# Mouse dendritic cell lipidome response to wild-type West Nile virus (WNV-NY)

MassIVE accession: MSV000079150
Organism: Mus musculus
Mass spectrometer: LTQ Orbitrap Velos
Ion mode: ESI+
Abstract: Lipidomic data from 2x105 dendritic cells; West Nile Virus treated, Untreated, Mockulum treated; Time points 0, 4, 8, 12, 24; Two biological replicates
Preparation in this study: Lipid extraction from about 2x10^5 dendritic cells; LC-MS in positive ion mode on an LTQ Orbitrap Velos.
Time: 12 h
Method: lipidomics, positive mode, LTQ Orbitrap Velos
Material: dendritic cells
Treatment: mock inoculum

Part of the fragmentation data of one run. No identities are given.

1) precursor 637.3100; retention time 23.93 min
337.027 [124] 393.090 [262] 469.122 [60] 525.185 [446] 581.249 [999] 637.311 [104]

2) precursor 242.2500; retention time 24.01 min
113.042 [308] 145.104 [614] 147.103 [649] 161.180 [999] 173.179 [715] 173.902 [427] 182.221 [349] 185.202 [284] 210.239 [585] 225.240 [327]

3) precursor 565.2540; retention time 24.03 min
271.237 [109] 279.211 [52] 309.354 [46] 335.209 [136] 453.142 [64] 509.239 [999] 547.400 [52]

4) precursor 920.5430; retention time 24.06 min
407.295 [360] 518.322 [987] 670.456 [360] 717.462 [462] 835.530 [931] 860.388 [616] 870.524 [578] 885.650 [480] 902.526 [897] 903.743 [999]

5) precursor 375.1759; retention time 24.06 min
263.049 [999] 319.112 [764] 375.176 [161]

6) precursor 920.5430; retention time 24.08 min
425.291 [216] 643.542 [283] 654.811 [247] 793.631 [270] 822.547 [223] 835.411 [219] 862.341 [210] 874.566 [216] 903.510 [245] 920.536 [999]

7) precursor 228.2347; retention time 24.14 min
116.150 [391] 149.132 [111] 166.179 [105] 178.168 [228] 193.177 [476] 196.211 [594] 200.096 [273] 210.093 [106] 211.092 [999] 212.172 [168]

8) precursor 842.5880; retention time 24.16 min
311.305 [529] 614.289 [242] 657.160 [498] 713.383 [321] 784.595 [300] 787.366 [999] 824.415 [274] 825.457 [488] 830.919 [275] 842.591 [896]

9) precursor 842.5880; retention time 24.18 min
657.205 [714] 713.354 [619] 731.436 [228] 787.319 [912] 807.597 [377] 809.868 [252] 824.677 [425] 825.403 [500] 826.232 [230] 842.579 [999]

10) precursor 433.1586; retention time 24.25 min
215.100 [77] 223.085 [125] 244.963 [102] 279.055 [266] 321.030 [392] 322.917 [48] 335.153 [126] 377.118 [999] 415.384 [126]

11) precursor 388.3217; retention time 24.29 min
217.179 [65] 325.215 [89] 328.239 [91] 332.234 [157] 333.204 [63] 343.348 [163] 352.427 [50] 353.284 [55] 370.308 [425] 371.283 [999]

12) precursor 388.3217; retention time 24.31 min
311.228 [57] 331.325 [81] 332.228 [129] 343.282 [125] 352.244 [70] 356.160 [62] 369.327 [68] 370.253 [401] 371.232 [999] 372.365 [65]
